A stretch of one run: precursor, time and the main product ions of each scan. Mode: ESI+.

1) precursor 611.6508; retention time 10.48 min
strong (>30%): 69.0651 158.9583 169.0460 177.1377 226.9541 229.9648 280.2273 285.2227 337.8450 362.2682 403.9752 404.9196 406.1498 453.2084 467.3645 472.9088 481.2538 516.4867 528.3137 531.5248 538.4147 548.2386 550.4446 565.5707 568.9783 569.3278 576.8657 597.3713 608.9453 609.3917 609.4915 609.6754

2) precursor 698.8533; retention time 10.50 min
strong (>30%): 158.9607 203.1487 226.9533 237.1510 430.9096 460.3676 461.3661 474.3756 498.9361 695.4498 695.4901 696.5211 696.5771
medium (5-30%): 117.0883 122.0997 133.0611 141.0130 144.0992 150.1036 187.0671 257.1461 303.1981 303.8776 311.2964 314.2779 354.2200 362.9276 442.3510 456.3915 469.4297 475.3747 480.3641 495.3025 501.3838 521.3259 689.3867

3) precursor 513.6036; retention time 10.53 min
strong (>30%): 123.0915 142.9389 145.1142 226.9497 253.8865 255.1722 269.9611 294.9367 299.1895 364.9827 414.2965 450.2707 473.7201 510.3462 510.5518 511.2793 511.3494 511.4561 511.5578 511.8522
medium (5-30%): 177.1224 198.2274 223.1013 243.1337 297.3131 308.8836 311.1926 315.1860 334.1586 358.2849 374.8798 379.9147 451.8047 452.4436 492.5190 495.4477

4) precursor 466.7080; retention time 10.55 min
strong (>30%): 214.2551 242.2831 246.9748 250.0994 265.9614 266.9651 277.7525 284.3510 299.1899 313.2428 336.0902 352.8184 354.7797 359.8162 379.8118 421.3656 434.7545 436.0043 440.7121 447.1730 448.4068 450.8752 463.7733 464.2728 464.5233 464.9757

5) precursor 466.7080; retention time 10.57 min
strong (>30%): 141.1221 155.1361 173.1173 199.0898 217.8803 227.9634 242.2821 278.2167 344.2737 382.1659 397.2735 403.4090 417.8482 420.7616 421.3536 427.2942 429.3151 431.3927 436.3238 438.4046 454.2656 461.3289 463.2707 463.7663 464.2894 464.4565 464.7759
medium (5-30%): 195.0742 226.9520 352.8068 387.4434 403.9607 463.3468

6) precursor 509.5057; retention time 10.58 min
strong (>30%): 95.0814 155.0667 198.2218 231.0987 238.9107 254.2724 257.2639 265.0986 265.2477 276.1494 284.3017 306.9004 327.3479 389.7342 393.9292 395.2138 411.4945 415.2368 422.1546 437.4260 507.3264 507.3713
medium (5-30%): 256.2650 273.9548 414.8314 453.7805 492.5532 495.3980

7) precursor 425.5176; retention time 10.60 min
strong (>30%): 100.0735 239.0823 254.1109 286.9462 299.0717 310.0834 385.1816 385.2194 422.8037 423.2416 423.3149 423.7740

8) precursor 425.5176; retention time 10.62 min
strong (>30%): 177.1616 195.1263 211.1618 216.0038 220.9331 225.1322 231.0827 239.1745 252.8752 262.1093 272.2636 299.2066 307.2585 310.2445 310.8266 311.2336 316.2032 347.9151 351.7300 355.0255 357.1395 379.3689 381.1616 383.3247 384.7441 385.1541 385.2347 405.3002 423.2457 423.3170 423.3766

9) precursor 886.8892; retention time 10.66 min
strong (>30%): 165.0877 181.0442 238.0955 244.0087 291.1512 303.1529 337.1542 350.1605 355.2017 419.2919 440.3884 465.3769 466.5392 480.5731 495.2926 548.4717 566.8824 569.3345 577.2626 581.4775 631.3340 633.3954 635.3773 657.3373 715.4485 724.4949 747.5552 770.7076 787.5718 789.5990 803.5559 804.5292 882.5148 883.4933 883.7679 884.4983

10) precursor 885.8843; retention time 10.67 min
strong (>30%): 465.3663 466.5270 525.3403 635.3915 657.3365 881.4973 882.5038 883.5023
medium (5-30%): 206.1146 283.2032 291.1545 295.0184 371.1658 375.3023 405.1398 434.1799 467.5373 497.2835 501.3743 519.4052 534.3840 559.4165 578.2621 584.2519 611.3766 617.5128 629.2249 631.3374 635.3499 658.3389 659.5129 739.3951 753.4915 775.5819 850.2949 881.5861

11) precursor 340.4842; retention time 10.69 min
strong (>30%): 142.1281 234.1146 295.2024 321.3156 327.7069 338.0976 338.3448
medium (5-30%): 88.9883 155.1108 156.1062 158.9584 168.0437 179.1829 184.1770 257.2609 277.2475 284.2927 299.2003 303.8359 313.1112 330.0381 335.1586

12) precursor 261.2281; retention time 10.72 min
strong (>30%): 48.9897 101.0551 119.0471 153.8270 169.0588 180.9397 188.9904 212.1690 259.0734 259.1164 259.2239 259.2794

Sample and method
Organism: Cyanobacteria
Instrument: maXis
Preparation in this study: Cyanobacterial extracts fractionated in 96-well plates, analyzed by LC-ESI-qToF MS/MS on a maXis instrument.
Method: LC-ESI-qToF MS/MS, maXis
Title: Cyanobacteria
Accession: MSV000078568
